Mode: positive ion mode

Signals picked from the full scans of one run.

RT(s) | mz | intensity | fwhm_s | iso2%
1041 | 572.441 | 2.6e2 | 14 | -
1042 | 586.477 | 1.9e2 | 10 | -
1042 | 494.443 | 1.6e2 | 3 | -
1042 | 573.448 | 1.7e2 | 20 | -
1042 | 860.625 | 1.4e2 | 6 | -
1043 | 576.514 | 2.5e2 | 60 | -
1043 | 634.586 | 2.2e2 | 49 | -
1043 | 484.364 | 3.0e2 | 33 | -
1043 | 587.476 | 1.4e2 | 12 | -
1044 | 494.436 | 1.7e2 | 11 | -
1044 | 540.516 | 1.6e2 | 29 | -
1044 | 816.599 | 1.9e2 | 6 | -
1044 | 644.572 | 1.5e2 | 9 | -
1045 | 440.348 | 2.5e2 | 6 | -
1045 | 772.575 | 2.7e2 | 5 | -
1045 | 508.458 | 2.0e2 | 9 | -
1046 | 558.468 | 1.4e2 | 16 | -
1046 | 480.420 | 1.4e2 | 5 | -
1046 | 642.546 | 1.4e2 | 7 | -
1046 | 574.502 | 1.7e2 | 5 | -
1046 | 568.547 | 1.5e2 | 5 | -
1047 | 728.555 | 3.1e2 | 4 | -
1047 | 699.560 | 1.6e2 | 26 | -
1047 | 542.420 | 1.6e2 | 15 | -
1047 | 445.303 | 1.6e2 | 12 | -
1047 | 698.573 | 1.4e2 | 6 | -
1048 | 610.593 | 2.0e2 | 8 | -
1048 | 646.585 | 1.9e2 | 50 | -
1048 | 468.391 | 1.8e2 | 4 | -
1048 | 496.451 | 1.7e2 | 22 | -
1048 | 628.521 | 1.6e2 | 3 | -
1048 | 518.439 | 1.5e2 | 54 | -
1048 | 521.449 | 1.5e2 | 10 | -
1048 | 630.552 | 1.5e2 | 5 | -
1048 | 650.619 | 1.5e2 | 18 | -
1048 | 485.367 | 1.5e2 | 11 | -
1048 | 684.536 | 3.1e2 | 4 | -
1048 | 564.518 | 2.5e2 | 7 | -
1048 | 538.504 | 2.2e2 | 4 | -
1048 | 596.568 | 1.9e2 | 7 | -
